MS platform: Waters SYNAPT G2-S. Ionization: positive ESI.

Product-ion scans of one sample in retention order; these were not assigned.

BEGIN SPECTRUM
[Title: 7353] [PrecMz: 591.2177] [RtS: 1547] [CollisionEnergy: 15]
mz|intensity
93.068|124
246.034|999
247.921|124
310.692|139
405.108|109
496.183|109
531.303|102
532.292|146
550.981|160
551.120|109
551.802|401
551.976|109
557.188|102
591.221|940
END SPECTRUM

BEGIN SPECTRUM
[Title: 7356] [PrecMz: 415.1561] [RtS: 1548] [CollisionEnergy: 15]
mz|intensity
79.914|620
103.015|672
159.827|500
208.855|465
297.243|586
301.903|568
314.962|706
315.768|999
318.262|586
324.862|637
385.800|568
396.981|792
402.808|637
408.958|551
END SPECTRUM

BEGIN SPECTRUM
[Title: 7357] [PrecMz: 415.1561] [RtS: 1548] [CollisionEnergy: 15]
mz|intensity
59.066|758
62.946|723
113.051|861
126.092|689
158.976|895
160.042|895
290.210|964
292.946|654
294.990|654
298.113|930
300.757|999
374.909|654
376.233|999
398.280|723
END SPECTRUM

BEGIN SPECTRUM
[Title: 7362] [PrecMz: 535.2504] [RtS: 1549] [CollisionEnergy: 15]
mz|intensity
179.001|711
180.002|288
180.997|83
192.981|61
194.996|85
253.017|614
254.013|68
254.020|116
255.032|999
256.034|216
257.028|62
257.037|64
297.079|250
299.080|54
END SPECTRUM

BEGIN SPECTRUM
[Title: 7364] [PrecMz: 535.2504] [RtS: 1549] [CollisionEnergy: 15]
mz|intensity
179.001|999
180.000|138
180.997|69
192.980|114
194.997|76
253.017|849
254.014|114
254.019|94
255.032|991
256.033|276
257.030|108
271.026|48
297.077|265
298.083|112
END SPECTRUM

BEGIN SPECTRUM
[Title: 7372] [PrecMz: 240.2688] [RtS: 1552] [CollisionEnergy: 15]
mz|intensity
137.156|103
177.982|120
178.969|127
178.999|115
180.946|248
180.957|139
192.981|999
194.956|115
195.078|115
195.955|188
196.853|121
215.977|133
226.990|164
240.268|908
END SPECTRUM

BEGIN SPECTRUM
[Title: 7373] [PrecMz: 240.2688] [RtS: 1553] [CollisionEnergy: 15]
mz|intensity
132.924|64
134.991|106
134.995|162
154.044|104
164.943|61
164.948|121
165.948|114
175.977|91
192.979|999
193.983|115
194.978|161
210.991|192
224.064|62
240.270|578
END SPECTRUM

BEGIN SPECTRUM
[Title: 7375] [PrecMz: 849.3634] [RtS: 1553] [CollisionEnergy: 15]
mz|intensity
74.966|782
415.102|932
422.716|699
574.002|866
599.152|749
602.638|766
636.285|882
725.200|733
727.317|766
751.375|799
772.609|999
786.907|849
802.413|916
833.285|762
END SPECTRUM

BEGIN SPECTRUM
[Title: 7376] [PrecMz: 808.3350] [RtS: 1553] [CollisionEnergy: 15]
mz|intensity
223.094|270
372.985|219
375.001|999
376.004|452
377.003|280
413.018|388
415.033|736
416.039|266
493.075|188
611.157|252
653.204|931
654.208|563
773.292|355
774.296|479
END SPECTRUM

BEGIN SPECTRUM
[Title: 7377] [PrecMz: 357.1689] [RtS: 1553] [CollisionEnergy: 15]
mz|intensity
58.066|78
84.981|112
91.055|324
92.059|79
92.119|103
133.044|79
195.030|115
224.068|103
240.789|88
265.777|70
268.296|382
268.301|999
322.004|121
325.118|106
END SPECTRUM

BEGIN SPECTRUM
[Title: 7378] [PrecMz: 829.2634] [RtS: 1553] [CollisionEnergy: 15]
mz|intensity
221.083|78
316.346|64
355.074|56
373.992|78
478.880|54
520.106|61
532.521|81
589.897|235
601.283|71
621.952|76
645.848|81
686.064|64
747.592|83
829.263|999
END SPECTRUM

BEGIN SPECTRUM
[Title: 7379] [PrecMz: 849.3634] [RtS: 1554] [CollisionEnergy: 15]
mz|intensity
110.010|999
442.903|280
448.958|466
450.939|373
472.974|626
531.907|426
575.532|520
578.596|307
602.488|346
603.074|307
638.582|373
778.574|266
794.529|307
833.268|524
END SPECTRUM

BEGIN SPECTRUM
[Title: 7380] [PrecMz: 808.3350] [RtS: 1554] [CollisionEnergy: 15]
mz|intensity
223.095|144
375.001|565
376.003|272
413.018|328
415.036|507
416.033|189
451.034|164
493.081|177
653.204|999
654.208|371
655.207|203
773.299|378
774.298|485
775.292|150
END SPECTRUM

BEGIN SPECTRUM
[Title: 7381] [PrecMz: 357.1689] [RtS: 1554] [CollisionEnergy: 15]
mz|intensity
91.055|265
177.060|126
208.974|41
232.162|85
241.000|44
268.300|999
269.303|118
271.213|44
289.261|57
289.345|96
298.951|94
311.972|41
312.950|63
343.191|41
END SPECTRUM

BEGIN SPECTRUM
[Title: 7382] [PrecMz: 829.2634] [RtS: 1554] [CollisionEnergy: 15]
mz|intensity
71.035|62
99.046|198
355.072|62
376.994|77
418.029|44
456.483|44
494.814|47
500.269|86
582.983|53
636.116|207
763.843|47
781.186|106
781.418|124
829.266|999
END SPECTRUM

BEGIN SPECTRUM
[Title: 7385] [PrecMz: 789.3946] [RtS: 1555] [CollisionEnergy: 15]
mz|intensity
210.047|395
356.342|520
375.003|769
413.024|344
415.024|344
523.707|588
579.148|369
585.107|411
611.319|361
638.328|999
653.203|378
709.237|638
775.290|596
775.313|344
END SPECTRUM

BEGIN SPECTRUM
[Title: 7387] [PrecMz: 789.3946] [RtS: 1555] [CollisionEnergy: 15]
mz|intensity
135.061|999
200.206|425
226.143|362
375.005|887
413.015|575
415.032|724
416.031|500
418.072|512
419.743|475
491.060|412
493.074|800
653.202|887
654.217|450
775.296|724
END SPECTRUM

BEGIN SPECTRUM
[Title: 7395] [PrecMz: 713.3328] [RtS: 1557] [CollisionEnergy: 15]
mz|intensity
239.004|999
240.004|278
241.001|102
282.709|100
313.019|356
314.021|113
315.034|114
316.040|123
353.054|140
355.067|645
356.068|194
357.082|324
475.158|126
476.157|118
END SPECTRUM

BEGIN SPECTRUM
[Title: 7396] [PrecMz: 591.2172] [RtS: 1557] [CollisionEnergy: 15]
mz|intensity
174.186|129
193.017|238
196.118|145
208.126|217
272.340|140
283.939|135
323.706|197
356.779|171
417.778|145
458.866|124
492.294|352
496.608|171
534.353|135
591.220|999
END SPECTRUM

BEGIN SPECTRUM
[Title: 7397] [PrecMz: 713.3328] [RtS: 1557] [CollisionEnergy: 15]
mz|intensity
239.004|999
240.001|73
240.006|74
241.003|133
313.020|386
314.019|73
315.032|187
353.050|78
355.066|501
356.069|106
358.083|81
475.160|154
476.159|65
593.236|64
END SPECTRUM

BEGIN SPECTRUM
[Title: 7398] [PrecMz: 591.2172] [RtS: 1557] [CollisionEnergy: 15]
mz|intensity
56.948|390
187.851|272
207.214|291
265.315|581
298.038|490
312.951|363
313.373|400
352.984|818
507.392|472
515.808|327
529.640|363
545.434|872
552.959|363
591.214|999
END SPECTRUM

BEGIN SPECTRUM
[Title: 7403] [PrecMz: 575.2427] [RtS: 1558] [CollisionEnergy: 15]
mz|intensity
53.005|114
56.927|184
160.022|236
186.031|137
228.913|114
315.270|117
385.959|117
429.873|157
437.065|152
553.528|137
555.699|189
559.422|149
566.240|114
575.240|999
END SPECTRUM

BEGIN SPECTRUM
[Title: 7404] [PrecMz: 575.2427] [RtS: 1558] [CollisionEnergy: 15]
mz|intensity
143.023|282
161.167|151
258.028|135
270.925|171
313.379|135
356.950|127
383.845|212
417.028|135
458.368|196
531.426|131
533.586|139
561.101|147
575.237|999
575.249|671
END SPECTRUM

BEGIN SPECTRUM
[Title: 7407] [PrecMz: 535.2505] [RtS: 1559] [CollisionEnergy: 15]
mz|intensity
179.001|999
180.001|168
180.998|103
192.981|70
194.996|106
253.017|783
254.016|138
255.032|941
256.034|210
257.028|104
271.024|30
273.039|42
297.081|145
298.079|62
END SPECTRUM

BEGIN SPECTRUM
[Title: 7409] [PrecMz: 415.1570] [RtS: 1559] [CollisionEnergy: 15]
mz|intensity
83.086|349
89.059|604
150.028|604
178.180|534
233.213|999
236.018|953
252.982|395
281.180|372
296.029|395
313.965|395
330.016|906
337.931|697
372.993|465
401.008|395
END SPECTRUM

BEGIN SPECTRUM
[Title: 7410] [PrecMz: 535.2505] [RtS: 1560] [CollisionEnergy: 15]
mz|intensity
179.001|852
180.000|148
181.000|74
192.978|68
194.997|87
253.017|677
254.017|118
255.012|59
255.033|999
256.034|223
257.029|52
257.035|53
297.079|251
298.078|62
END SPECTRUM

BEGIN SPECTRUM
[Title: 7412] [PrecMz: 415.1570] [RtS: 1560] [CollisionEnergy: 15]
mz|intensity
121.030|340
127.110|320
149.028|999
192.174|380
229.147|340
248.234|659
251.963|380
291.128|420
342.961|579
359.419|619
359.956|839
372.906|320
372.982|619
374.019|340
END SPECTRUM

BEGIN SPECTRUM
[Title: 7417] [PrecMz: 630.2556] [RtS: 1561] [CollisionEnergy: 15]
mz|intensity
238.969|126
268.902|116
294.993|260
312.990|191
313.981|141
314.018|102
314.999|999
316.995|361
330.997|184
331.993|102
355.033|206
588.499|114
595.220|118
596.220|200
END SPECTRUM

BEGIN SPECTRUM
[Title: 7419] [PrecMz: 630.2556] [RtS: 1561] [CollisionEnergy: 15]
mz|intensity
238.964|273
239.972|141
254.961|216
294.994|589
314.998|999
316.001|205
317.002|215
330.991|310
355.027|186
357.047|222
373.040|103
391.033|207
475.125|327
595.216|117
END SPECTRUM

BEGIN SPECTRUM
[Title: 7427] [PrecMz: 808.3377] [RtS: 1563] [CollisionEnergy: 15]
mz|intensity
161.078|201
223.094|159
375.003|999
376.006|225
413.018|543
415.033|345
416.031|153
417.033|191
611.157|157
653.205|769
654.203|521
655.205|191
773.302|332
774.301|295
END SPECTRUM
